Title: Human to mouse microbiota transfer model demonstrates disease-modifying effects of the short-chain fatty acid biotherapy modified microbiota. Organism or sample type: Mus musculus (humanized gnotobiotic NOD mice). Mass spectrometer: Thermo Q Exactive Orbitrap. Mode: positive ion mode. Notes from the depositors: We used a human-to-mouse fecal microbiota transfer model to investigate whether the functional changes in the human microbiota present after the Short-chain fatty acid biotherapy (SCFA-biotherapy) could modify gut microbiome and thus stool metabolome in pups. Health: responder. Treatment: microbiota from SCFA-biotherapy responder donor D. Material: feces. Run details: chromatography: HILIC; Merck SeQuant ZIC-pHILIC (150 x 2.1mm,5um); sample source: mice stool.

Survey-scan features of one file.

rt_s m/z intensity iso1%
1062 205.119 2.7e7 12
1063 321.177 8.5e6 15
1068 276.119 5.5e6 14
1085 148.133 6.2e8 7
1097 227.176 9.9e6 -
1098 246.182 1.1e8 12
1101 337.172 2.6e7 16
1118 247.166 1.2e7 12
1121 124.087 3.0e7 7
1127 159.150 1.2e7 -
1141 133.097 6.4e6 -
1144 351.177 1.0e7 17
1175 226.155 5.8e7 12
1178 340.260 4.0e7 -
1178 315.171 1.3e7 18
1178 373.234 5.7e6 -
1184 195.113 1.5e7 12
1186 234.109 6.7e6 -
1190 212.140 1.3e8 11
1193 237.160 1.4e7 15
1199 375.192 3.0e7 23
1199 144.618 2.6e7 2
1199 227.140 1.4e7 12
1199 288.229 9.9e6 17
1200 341.207 9.7e6 22
1205 145.134 6.5e7 -
1207 252.171 9.0e6 -
1209 137.610 1.4e7 -
1209 357.178 1.2e7 19
1211 179.093 5.3e6 -
1213 361.197 6.5e6 -
1215 309.166 1.6e7 -
1216 356.218 6.8e6 -
1221 340.762 1.7e7 -
1221 294.181 8.1e6 -
1222 342.203 6.6e6 -
1223 151.647 2.4e7 -
1223 151.609 1.6e7 -
1223 151.602 1.1e7 -
1227 151.626 3.0e9 16
1227 238.155 1.5e7 15
1227 243.170 6.6e6 -
1227 244.179 6.3e6 -
1228 302.244 3.9e7 17
1229 151.616 2.5e7 -
1229 151.643 1.2e7 15
1229 268.166 5.3e6 -
1229 151.639 2.1e7 -
1229 253.155 1.7e7 15
1229 145.120 1.1e7 -
1229 151.599 7.9e6 -
1230 144.618 6.0e7 -
1236 105.111 8.8e6 -
1241 104.107 1.6e8 -
1241 367.234 6.6e6 22
1241 298.176 6.3e6 -
1243 257.150 1.7e7 -
1243 302.171 7.4e6 15
1244 358.198 1.1e7 20
1244 223.145 8.3e6 14
1244 331.166 5.5e6 -
1245 175.145 1.3e7 9
1245 401.251 7.8e6 18
1245 372.213 5.4e6 -
1248 114.092 7.9e6 7
1249 131.118 4.9e7 -
1249 116.107 6.0e6 -
1250 203.151 6.3e7 8
1250 357.225 7.4e6 14
1250 354.203 5.9e6 -
1252 328.187 5.8e7 16
1252 292.166 5.3e6 21
1255 298.189 7.0e6 15
1255 183.113 5.4e6 11
1256 205.155 2.7e7 -
1256 391.187 1.9e7 24
1256 317.171 8.2e6 -
1256 266.161 8.1e6 13
1258 353.219 2.0e7 18
1259 137.610 5.7e6 -
1260 383.229 9.9e6 -
1261 414.203 1.4e7 -
1262 447.257 2.6e7 21
1262 400.208 1.9e7 20
1263 189.160 1.2e8 10
1263 388.208 1.2e7 19
1264 287.160 1.2e7 16
1265 329.219 5.0e7 17
1266 313.176 1.2e7 17
1268 418.219 9.0e6 22
1269 239.140 8.0e7 13
1269 309.166 1.0e7 -
1270 311.160 8.2e6 -
1271 214.128 1.0e7 9
1273 344.182 2.1e7 18
1274 213.124 9.3e7 -
1274 243.134 2.1e7 14
1274 365.182 1.5e7 -
1274 305.161 1.2e7 17
1274 269.150 6.5e6 -
